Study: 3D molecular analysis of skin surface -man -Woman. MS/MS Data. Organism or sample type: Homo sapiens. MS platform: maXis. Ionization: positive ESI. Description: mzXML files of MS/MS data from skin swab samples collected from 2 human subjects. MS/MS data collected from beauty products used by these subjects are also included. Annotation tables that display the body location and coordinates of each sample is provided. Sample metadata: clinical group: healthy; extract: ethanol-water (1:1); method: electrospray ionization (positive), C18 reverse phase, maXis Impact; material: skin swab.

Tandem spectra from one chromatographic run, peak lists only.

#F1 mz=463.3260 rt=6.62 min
127.036 98%; 211.003 64%; 229.141 60%; 284.109 100%; 287.038 78%
332.916 62%; 335.233 66%; 340.905 66%; 351.301 64%; 389.202 80%
427.286 84%; 436.310 64%; 447.046 78%; 461.289 76%

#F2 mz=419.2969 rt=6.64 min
119.072 57%; 127.034 62%; 155.105 100%; 156.964 71%; 206.924 87%
212.147 81%; 339.250 73%; 351.193 56%; 360.975 56%; 380.248 71%
380.743 84%; 387.191 94%; 417.301 70%; 417.373 65%

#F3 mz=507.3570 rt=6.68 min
112.052 90%; 183.064 88%; 195.137 100%; 198.911 97%; 249.134 78%
268.138 79%; 342.340 95%; 390.928 76%; 404.793 88%; 414.994 79%
441.530 83%; 449.781 76%; 474.480 86%; 476.238 98%

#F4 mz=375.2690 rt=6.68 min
145.033 66%; 162.021 78%; 169.201 59%; 171.039 33%; 201.081 74%
249.030 86%; 264.841 100%; 304.950 57%; 312.238 71%; 333.243 72%
361.070 53%; 373.187 50%; 373.237 53%; 373.345 71%

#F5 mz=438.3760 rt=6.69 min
145.019 63%; 213.107 96%; 248.149 92%; 267.865 76%; 288.294 69%
288.967 67%; 304.908 100%; 310.223 84%; 315.181 92%; 323.174 67%
354.928 78%; 356.298 69%; 359.132 92%; 427.217 98%

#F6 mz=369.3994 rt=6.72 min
134.989 81%; 239.895 77%; 249.933 55%; 265.154 81%; 267.884 71%
283.161 73%; 289.905 60%; 298.104 58%; 301.153 81%; 324.331 61%
339.188 82%; 365.036 52%; 367.359 58%; 367.386 100%

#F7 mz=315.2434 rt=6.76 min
135.008 100%; 140.954 45%; 158.166 20%; 169.945 98%; 227.085 76%
231.091 84%; 234.050 41%; 266.996 86%; 272.136 31%; 313.215 63%
313.273 80%

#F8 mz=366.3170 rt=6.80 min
164.148 71%; 177.067 84%; 217.890 29%; 229.959 100%; 275.184 52%
283.134 71%; 310.168 69%; 330.760 91%; 350.340 59%; 364.170 86%
364.242 57%

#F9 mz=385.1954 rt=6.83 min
185.111 61%; 224.022 54%; 230.970 79%; 261.152 80%; 278.891 71%
314.861 59%; 315.002 75%; 319.205 100%; 319.308 30%; 319.336 23%
338.360 64%; 342.213 59%; 366.928 45%; 375.209 66%

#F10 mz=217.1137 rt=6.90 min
129.991 100%; 171.107 54%; 215.012 86%; 215.079 90%

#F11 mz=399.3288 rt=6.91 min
118.909 73%; 171.044 78%; 173.075 65%; 197.977 94%; 207.893 78%
231.088 100%; 249.222 84%; 253.155 88%; 260.946 67%; 281.249 100%
302.006 76%; 347.392 86%; 348.186 59%; 383.308 71%

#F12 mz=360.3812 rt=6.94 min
78.899 42%; 91.054 77%; 96.925 35%; 117.074 40%; 177.030 35%
267.266 34%; 268.298 100%; 269.300 32%; 272.802 44%; 293.347 38%
310.188 36%; 322.270 33%; 341.309 47%; 348.736 41%

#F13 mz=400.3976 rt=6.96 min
262.214 18%; 264.944 18%; 265.963 21%; 311.292 100%; 312.297 44%
339.263 32%; 341.114 21%; 345.295 17%; 347.414 18%; 361.135 24%
361.221 17%; 375.227 25%; 383.320 21%; 398.209 20%

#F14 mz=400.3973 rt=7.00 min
100.051 22%; 177.128 35%; 253.063 21%; 268.833 21%; 281.245 24%
311.289 100%; 312.293 37%; 317.174 24%; 332.944 22%; 339.305 27%
360.193 21%; 371.241 27%; 372.238 22%; 383.195 21%

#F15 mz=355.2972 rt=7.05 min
99.079 47%; 127.099 59%; 129.081 91%; 178.989 69%; 221.219 48%
272.132 79%; 285.175 64%; 295.885 57%; 321.302 59%; 331.314 88%
334.167 100%; 353.169 69%; 353.266 48%; 353.356 66%

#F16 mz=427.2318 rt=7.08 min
142.934 93%; 173.078 88%; 184.887 74%; 199.057 72%; 205.148 82%
223.200 79%; 226.944 79%; 227.061 84%; 339.910 84%; 385.204 90%
387.152 77%; 387.258 100%; 425.225 82%; 425.285 77%

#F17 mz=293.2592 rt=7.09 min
96.089 13%; 140.107 12%; 142.124 13%; 160.132 100%; 161.135 19%
162.155 7%; 220.090 9%; 225.069 23%; 265.162 13%; 266.827 10%
273.213 13%; 275.901 6%; 277.934 5%

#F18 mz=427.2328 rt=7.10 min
105.071 78%; 135.005 78%; 142.935 64%; 142.953 100%; 149.095 78%
213.140 68%; 229.069 71%; 256.918 73%; 296.951 80%; 303.218 66%
359.031 69%; 397.785 66%; 413.160 78%; 425.256 93%

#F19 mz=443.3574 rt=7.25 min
127.038 77%; 135.010 70%; 194.903 63%; 245.064 67%; 311.289 100%
312.305 90%; 325.995 74%; 336.908 60%; 343.917 63%; 388.194 74%
405.357 58%; 428.443 88%; 441.220 68%; 441.258 88%

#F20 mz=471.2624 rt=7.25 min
133.089 72%; 141.098 66%; 178.923 74%; 229.819 51%; 269.156 53%
273.947 100%; 309.267 47%; 311.019 82%; 400.910 56%; 451.369 56%
452.816 53%; 454.316 47%; 461.274 71%; 469.374 53%

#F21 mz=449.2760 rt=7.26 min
156.947 24%; 159.111 17%; 210.102 26%; 279.229 23%; 280.975 20%
314.945 19%; 315.185 21%; 332.993 19%; 335.226 19%; 369.297 100%
371.299 23%; 381.296 16%; 429.280 19%; 447.266 43%

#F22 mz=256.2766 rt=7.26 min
123.020 96%; 131.032 100%; 137.055 85%; 153.131 85%; 170.917 62%
184.097 77%; 185.098 87%; 193.993 75%; 229.231 52%; 233.083 65%
237.224 92%; 254.163 77%

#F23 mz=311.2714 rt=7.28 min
105.075 100%; 107.059 82%; 132.012 96%; 141.018 71%; 182.086 100%
209.146 78%; 219.202 69%; 225.170 73%; 227.974 57%; 254.871 71%
260.966 76%; 276.129 43%; 309.148 76%; 309.222 71%

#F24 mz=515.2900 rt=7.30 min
122.086 65%; 142.944 68%; 144.937 63%; 151.001 100%; 188.112 89%
200.942 57%; 219.747 67%; 248.058 59%; 279.815 92%; 313.284 65%
365.774 65%; 378.357 84%; 380.337 71%; 399.143 60%

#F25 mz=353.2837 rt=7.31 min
127.101 49%; 173.911 64%; 186.984 65%; 217.778 54%; 240.161 64%
240.238 62%; 313.287 45%; 314.289 47%; 321.317 71%; 331.288 49%
332.300 48%; 337.829 58%; 338.342 100%; 351.200 62%

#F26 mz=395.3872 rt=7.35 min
101.903 71%; 127.995 66%; 138.007 63%; 147.104 68%; 149.020 99%
167.036 74%; 169.948 79%; 243.984 72%; 250.260 69%; 350.331 63%
353.276 90%; 355.269 71%; 357.226 69%; 393.193 100%

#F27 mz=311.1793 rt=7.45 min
88.862 70%; 105.071 58%; 107.965 56%; 131.049 49%; 135.042 88%
150.065 55%; 161.096 100%; 177.054 47%; 203.112 42%; 239.021 44%
245.099 45%; 253.282 64%; 293.201 63%; 309.141 47%

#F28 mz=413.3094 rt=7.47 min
132.990 36%; 226.948 50%; 274.169 50%; 288.923 53%; 295.201 46%
345.211 41%; 352.313 46%; 353.266 100%; 366.311 35%; 372.250 72%
397.297 49%; 411.308 42%; 411.353 71%; 411.393 49%

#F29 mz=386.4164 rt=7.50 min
210.796 12%; 217.104 12%; 226.942 16%; 272.066 27%; 273.076 13%
295.147 15%; 302.156 14%; 318.889 13%; 321.324 14%; 322.324 21%
329.018 12%; 368.385 21%; 369.392 14%; 384.194 100%

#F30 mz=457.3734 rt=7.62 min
205.153 69%; 221.799 100%; 251.287 75%; 345.140 88%; 396.856 81%
414.119 79%; 415.351 67%; 417.239 77%; 417.955 71%; 438.362 83%
440.381 90%; 455.199 96%; 455.332 81%; 455.654 90%

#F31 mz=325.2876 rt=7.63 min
131.151 82%; 144.980 55%; 170.839 55%; 191.234 62%; 204.177 71%
225.152 62%; 267.269 100%; 283.991 50%; 285.146 59%; 285.279 64%
306.801 68%; 307.251 77%; 310.304 57%; 312.010 79%

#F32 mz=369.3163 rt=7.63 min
132.997 34%; 247.945 22%; 261.281 38%; 278.173 31%; 320.870 24%
323.235 41%; 323.668 30%; 325.195 11%; 325.320 13%; 339.305 23%
367.172 27%; 367.244 34%; 367.284 100%; 367.443 10%

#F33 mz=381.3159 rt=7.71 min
115.087 83%; 123.079 54%; 156.091 96%; 205.040 100%; 209.086 89%
239.070 61%; 239.172 78%; 247.820 67%; 311.167 87%; 315.005 74%
333.862 96%; 379.159 76%

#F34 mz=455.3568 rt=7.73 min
140.141 87%; 203.095 87%; 270.062 68%; 313.260 83%; 357.242 60%
389.993 98%; 412.130 68%; 413.023 100%; 413.262 85%; 423.274 100%
436.452 62%; 436.859 60%; 453.219 85%; 453.300 70%

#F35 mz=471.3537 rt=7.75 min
92.040 60%; 232.127 79%; 270.975 55%; 287.157 56%; 313.210 85%
391.346 56%; 402.299 61%; 410.793 100%; 437.359 71%; 441.254 69%
468.280 73%; 468.341 55%; 469.367 73%; 469.398 71%

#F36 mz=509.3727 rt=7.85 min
122.097 32%; 135.119 57%; 171.117 49%; 225.105 41%; 239.232 37%
257.249 63%; 291.160 31%; 324.664 34%; 401.277 37%; 495.149 40%
495.357 46%; 503.674 36%; 507.270 35%; 507.331 100%

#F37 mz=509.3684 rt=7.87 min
227.175 70%; 239.236 56%; 257.247 56%; 367.291 54%; 422.361 76%
450.241 56%; 464.456 59%; 470.419 49%; 497.508 52%; 505.897 55%
506.342 72%; 507.218 58%; 507.352 100%; 507.733 80%

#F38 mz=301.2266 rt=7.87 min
107.974 39%; 127.987 56%; 151.150 49%; 184.892 46%; 187.118 56%
214.778 39%; 240.241 51%; 241.025 35%; 241.272 16%; 242.108 58%
258.245 100%; 259.249 41%; 287.082 28%; 287.157 39%

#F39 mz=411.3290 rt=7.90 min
107.090 60%; 273.257 72%; 314.893 54%; 315.091 93%; 317.231 63%
345.244 49%; 350.772 63%; 351.261 60%; 371.166 79%; 377.336 60%
384.744 95%; 394.409 86%; 396.021 51%; 409.258 100%

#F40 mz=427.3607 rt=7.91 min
196.176 100%; 226.951 67%; 240.238 92%; 285.107 69%; 289.258 100%
293.996 63%; 307.726 82%; 327.936 67%; 407.352 67%; 412.332 65%
423.347 90%; 425.114 100%; 425.290 86%; 425.340 61%

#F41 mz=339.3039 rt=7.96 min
137.004 49%; 180.217 70%; 186.009 59%; 205.856 52%; 211.085 41%
225.879 59%; 229.051 38%; 229.968 54%; 267.182 100%; 293.280 38%
337.097 67%; 337.128 78%; 337.190 67%

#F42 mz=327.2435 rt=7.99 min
125.095 82%; 218.958 57%; 258.097 94%; 285.268 90%; 285.312 57%
286.277 96%; 288.906 31%; 299.257 82%; 325.210 100%

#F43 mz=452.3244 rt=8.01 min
127.144 49%; 181.150 43%; 187.145 40%; 201.165 46%; 251.234 47%
270.975 47%; 301.277 41%; 313.013 52%; 368.199 56%; 381.294 40%
382.292 89%; 441.309 43%; 450.199 40%; 450.326 100%

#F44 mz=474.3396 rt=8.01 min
91.053 39%; 172.142 53%; 269.951 37%; 270.975 29%; 299.866 56%
313.280 35%; 313.320 35%; 314.289 30%; 362.194 54%; 416.313 30%
441.146 42%; 455.369 71%; 471.342 100%; 472.370 43%

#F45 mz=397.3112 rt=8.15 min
103.043 91%; 219.093 72%; 239.064 72%; 241.229 52%; 310.928 100%
324.048 33%; 331.227 56%; 340.307 56%; 395.221 63%; 395.355 61%

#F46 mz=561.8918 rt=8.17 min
94.877 49%; 102.136 66%; 121.943 61%; 203.000 54%; 377.243 55%
391.924 47%; 478.016 51%; 521.366 61%; 525.322 64%; 559.227 49%
559.368 52%; 559.669 58%; 560.333 53%; 560.378 100%

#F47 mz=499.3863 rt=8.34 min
121.068 50%; 206.776 62%; 226.951 100%; 330.655 48%; 399.700 48%
419.209 47%; 419.379 52%; 479.958 55%; 480.308 68%; 480.560 67%
496.842 47%; 497.192 48%; 497.264 46%; 497.361 55%

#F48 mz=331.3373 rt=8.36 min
107.072 36%; 127.148 28%; 135.098 30%; 141.163 100%; 201.858 33%
206.928 30%; 255.272 31%; 292.241 24%; 326.802 7%; 329.159 31%
329.231 26%

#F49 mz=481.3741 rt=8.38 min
184.830 71%; 184.881 100%; 191.080 91%; 205.967 69%; 219.170 72%
309.243 79%; 310.817 67%; 313.281 76%; 326.392 69%; 343.221 64%
345.918 72%; 390.806 62%; 397.698 64%; 465.362 78%

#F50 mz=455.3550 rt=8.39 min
153.129 86%; 251.193 65%; 324.776 84%; 331.314 80%; 353.277 31%
355.304 53%; 384.167 71%; 397.245 43%; 413.290 100%; 439.363 59%
452.309 73%; 453.228 78%; 453.304 47%; 453.346 96%

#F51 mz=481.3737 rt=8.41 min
151.084 100%; 203.172 79%; 261.217 77%; 277.301 96%; 280.195 69%
296.900 81%; 296.924 71%; 312.964 75%; 322.738 67%; 341.825 85%
401.250 90%; 414.322 96%; 424.819 73%; 479.297 100%

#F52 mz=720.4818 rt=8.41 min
506.788 22%; 652.503 16%; 664.976 19%; 665.433 24%; 670.901 16%
674.716 16%; 686.451 100%; 686.950 82%; 687.441 24%; 697.437 16%
697.842 21%; 702.128 17%; 705.163 16%; 710.166 18%

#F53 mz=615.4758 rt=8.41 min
149.105 58%; 189.162 48%; 275.158 49%; 329.239 74%; 331.171 82%
361.199 60%; 381.282 50%; 419.495 51%; 426.366 51%; 463.267 52%
584.357 56%; 595.561 63%; 612.400 49%; 613.343 100%

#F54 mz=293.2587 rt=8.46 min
140.103 15%; 142.126 25%; 155.869 15%; 158.963 21%; 160.133 100%
160.807 6%; 161.141 52%; 189.809 21%; 273.214 26%; 274.219 22%
291.129 16%

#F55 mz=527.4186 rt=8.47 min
232.124 66%; 256.262 69%; 281.252 64%; 324.994 76%; 354.888 63%
459.285 64%; 497.565 90%; 524.367 91%; 524.853 71%; 524.994 77%
525.270 76%; 525.283 100%; 525.368 99%; 525.873 86%

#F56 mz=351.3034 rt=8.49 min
98.991 34%; 131.094 48%; 157.893 49%; 178.931 28%; 216.924 24%
218.169 31%; 282.936 38%; 295.280 35%; 308.302 29%; 313.289 36%
318.164 41%; 349.111 35%; 349.181 100%; 349.234 32%

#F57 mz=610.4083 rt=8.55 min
348.754 16%; 350.920 15%; 446.948 15%; 510.346 17%; 532.351 17%
554.362 16%; 554.872 16%; 567.274 18%; 575.380 18%; 576.393 100%
576.883 36%; 577.382 21%; 607.380 19%; 607.459 20%

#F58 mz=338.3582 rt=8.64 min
124.985 49%; 129.985 39%; 135.118 34%; 163.145 30%; 194.196 40%
198.181 39%; 207.212 39%; 211.192 32%; 225.218 44%; 226.214 37%
270.988 32%; 282.271 32%; 321.315 100%; 336.233 35%

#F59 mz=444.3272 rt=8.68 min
107.080 87%; 173.091 73%; 264.883 67%; 305.916 83%; 310.904 71%
316.005 65%; 377.370 67%; 399.358 89%; 401.293 69%; 427.340 64%
433.819 77%; 441.348 89%; 441.768 100%; 442.354 65%

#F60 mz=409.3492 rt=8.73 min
93.868 100%; 239.794 56%; 252.719 58%; 259.124 83%; 287.815 83%
291.704 61%; 349.234 78%; 371.168 72%; 371.283 84%; 378.771 59%
379.081 58%; 407.167 72%; 407.201 64%; 407.328 91%

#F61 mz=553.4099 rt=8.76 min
161.105 47%; 226.952 37%; 281.876 30%; 287.204 42%; 317.731 34%
408.091 40%; 417.866 41%; 420.873 36%; 483.321 38%; 550.626 57%
550.863 37%; 551.357 100%; 551.632 78%; 551.830 33%

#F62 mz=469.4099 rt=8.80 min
226.950 100%; 262.876 83%; 267.097 75%; 303.766 79%; 308.795 77%
334.138 75%; 336.930 77%; 392.886 98%; 402.929 90%; 436.813 85%
466.805 96%; 467.183 83%; 467.295 83%; 467.807 88%

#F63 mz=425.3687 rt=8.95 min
132.983 63%; 135.002 75%; 215.947 73%; 233.786 68%; 268.853 100%
273.062 76%; 291.958 63%; 308.344 59%; 309.985 83%; 356.400 66%
359.155 71%; 379.950 88%; 385.181 58%; 423.335 64%

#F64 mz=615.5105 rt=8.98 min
129.992 45%; 132.990 39%; 158.962 34%; 218.916 32%; 242.951 44%
283.272 34%; 344.926 40%; 370.096 37%; 411.382 48%; 548.456 35%
582.394 39%; 582.903 83%; 613.351 100%; 613.432 51%

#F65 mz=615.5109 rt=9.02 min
128.957 32%; 139.073 33%; 226.942 31%; 318.168 30%; 375.938 42%
411.354 63%; 437.355 31%; 477.349 34%; 493.503 42%; 582.382 34%
587.348 39%; 611.922 100%; 612.427 30%; 613.338 49%

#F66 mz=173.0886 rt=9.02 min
172.066 5%; 172.121 11%; 173.080 100%; 173.117 9%

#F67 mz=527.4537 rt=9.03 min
162.064 24%; 226.945 23%; 364.003 21%; 402.990 20%; 452.258 26%
457.475 20%; 464.937 20%; 506.161 25%; 524.406 100%; 524.443 23%
524.895 24%; 525.283 35%; 525.389 25%; 525.398 32%

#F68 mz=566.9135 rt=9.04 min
226.954 100%; 276.182 16%; 292.946 16%; 299.677 20%; 342.101 16%
362.927 50%; 397.226 16%; 430.913 34%; 443.259 19%; 500.865 17%
515.268 19%; 542.632 17%; 564.352 49%; 564.852 40%

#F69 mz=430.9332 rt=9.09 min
104.976 28%; 158.968 21%; 179.003 20%; 226.950 100%; 227.954 29%
244.757 24%; 294.934 16%; 362.924 20%; 375.206 22%; 429.167 18%
429.243 17%; 429.273 13%; 429.311 31%; 429.368 14%

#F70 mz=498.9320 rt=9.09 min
158.962 37%; 226.125 23%; 226.861 15%; 226.950 100%; 228.958 15%
248.053 17%; 294.929 25%; 294.952 17%; 362.437 15%; 385.182 19%
389.184 16%; 458.951 17%; 496.245 18%; 497.260 16%

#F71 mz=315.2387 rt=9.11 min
165.014 39%; 200.760 60%; 227.074 36%; 234.042 51%; 249.911 18%
251.241 48%; 270.108 47%; 270.929 24%; 313.212 100%; 313.316 54%

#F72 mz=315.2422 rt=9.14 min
151.104 29%; 156.892 33%; 217.110 20%; 247.968 11%; 257.190 21%
265.185 26%; 273.138 7%; 292.806 22%; 297.332 22%; 311.867 8%
313.209 100%

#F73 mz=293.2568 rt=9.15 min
98.097 6%; 140.102 23%; 142.127 10%; 146.815 12%; 154.130 12%
158.967 29%; 160.132 100%; 161.132 18%; 203.090 10%; 226.957 9%
274.222 10%; 275.264 11%; 282.067 10%; 291.140 9%

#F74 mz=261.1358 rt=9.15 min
121.936 39%; 126.020 42%; 127.904 19%; 147.008 52%; 158.134 67%
163.799 44%; 259.043 40%; 259.082 76%; 259.110 100%; 259.139 45%

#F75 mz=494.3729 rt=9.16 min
135.005 66%; 226.951 66%; 226.972 98%; 270.972 76%; 288.954 76%
301.126 66%; 314.872 71%; 360.908 100%; 362.921 82%; 409.142 68%
483.861 77%; 487.989 66%; 491.388 65%; 492.295 76%

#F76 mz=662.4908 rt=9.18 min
200.951 84%; 233.073 50%; 256.979 60%; 315.009 100%; 360.443 50%
424.277 65%; 430.919 52%; 464.331 73%; 469.932 65%; 503.286 58%
578.641 60%; 590.400 58%; 612.415 64%; 658.761 65%

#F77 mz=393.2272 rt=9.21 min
135.010 70%; 203.910 89%; 234.069 78%; 255.978 70%; 256.966 59%
328.906 59%; 349.878 69%; 389.419 54%; 391.090 52%; 391.152 76%
391.247 100%; 391.278 63%; 391.310 80%; 391.345 57%

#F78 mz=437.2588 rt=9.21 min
135.008 74%; 252.886 95%; 265.950 78%; 304.787 62%; 321.852 72%
329.166 97%; 344.786 67%; 357.163 64%; 367.279 64%; 371.152 62%
373.430 100%; 401.281 64%; 435.206 67%; 435.283 83%

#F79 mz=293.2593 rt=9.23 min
140.108 16%; 142.121 14%; 158.961 11%; 159.965 13%; 160.028 10%
160.056 12%; 160.134 100%; 161.138 15%; 185.233 7%; 211.999 16%
226.948 21%; 273.217 19%; 274.208 17%; 291.048 7%

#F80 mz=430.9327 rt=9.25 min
158.963 11%; 167.011 7%; 225.236 11%; 226.950 100%; 260.947 9%
268.217 7%; 268.276 9%; 295.174 8%; 311.289 13%; 362.924 31%
386.858 7%; 428.188 8%; 428.328 7%; 429.318 17%

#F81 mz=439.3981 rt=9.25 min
212.916 52%; 217.100 52%; 233.953 51%; 244.215 35%; 249.232 45%
299.977 37%; 302.221 39%; 321.845 40%; 346.073 38%; 349.718 36%
371.157 39%; 437.234 100%; 437.338 49%; 437.411 38%

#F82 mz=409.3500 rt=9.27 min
241.229 17%; 242.098 23%; 270.978 100%; 272.987 24%; 274.808 22%
280.965 26%; 287.035 19%; 340.171 49%; 341.060 21%; 345.932 26%
346.795 21%; 379.775 22%; 397.809 22%; 407.198 21%

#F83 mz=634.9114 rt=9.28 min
158.965 64%; 201.781 27%; 226.949 100%; 294.938 37%; 430.915 84%
498.897 77%; 498.969 25%; 499.899 38%; 564.421 28%; 566.888 26%
612.193 29%; 632.327 23%; 633.336 32%; 633.407 47%

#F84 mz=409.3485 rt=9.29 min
135.007 84%; 172.009 35%; 196.895 57%; 200.235 45%; 226.950 38%
251.751 40%; 270.988 41%; 271.978 38%; 284.116 38%; 338.961 43%
339.195 43%; 407.183 100%; 407.253 41%; 407.382 50%

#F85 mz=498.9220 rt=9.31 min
86.113 11%; 113.008 10%; 184.897 11%; 226.950 100%; 227.971 10%
279.346 11%; 294.945 16%; 303.069 11%; 362.921 36%; 427.324 9%
495.846 10%; 496.309 27%; 497.263 16%; 497.316 11%

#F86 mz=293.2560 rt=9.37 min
98.059 10%; 100.078 5%; 109.974 6%; 142.124 10%; 147.116 9%
158.965 18%; 160.133 100%; 161.144 8%; 220.188 11%; 226.952 12%
266.191 8%; 273.217 13%; 274.222 10%; 291.232 6%

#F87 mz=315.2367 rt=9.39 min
135.017 29%; 138.040 51%; 177.072 31%; 186.128 92%; 226.028 57%
249.915 100%; 261.204 37%; 274.151 67%; 287.338 29%; 287.801 27%
294.353 39%; 306.840 74%; 313.204 90%; 313.305 80%

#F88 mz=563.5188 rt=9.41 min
117.091 45%; 197.233 22%; 198.229 25%; 226.952 42%; 246.303 24%
255.267 37%; 294.933 57%; 300.035 21%; 313.306 43%; 362.920 100%
428.934 22%; 430.922 38%; 458.948 25%; 561.252 21%

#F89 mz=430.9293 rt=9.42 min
100.055 12%; 145.895 11%; 152.000 17%; 201.103 9%; 226.952 100%
294.931 19%; 310.094 10%; 362.031 9%; 362.938 24%; 363.923 10%
394.252 11%; 429.173 11%; 429.218 18%; 429.319 11%

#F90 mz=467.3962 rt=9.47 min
199.785 36%; 226.951 72%; 227.953 44%; 247.016 51%; 254.805 46%
265.959 100%; 270.981 53%; 352.926 40%; 397.059 39%; 439.334 36%
459.243 37%; 459.507 44%; 464.289 46%; 465.374 38%

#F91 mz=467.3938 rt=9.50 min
173.081 37%; 226.949 77%; 265.965 100%; 308.167 62%; 314.995 48%
331.992 54%; 354.914 39%; 406.301 38%; 430.284 37%; 442.543 39%
464.066 54%; 465.207 38%; 465.243 46%; 465.334 41%
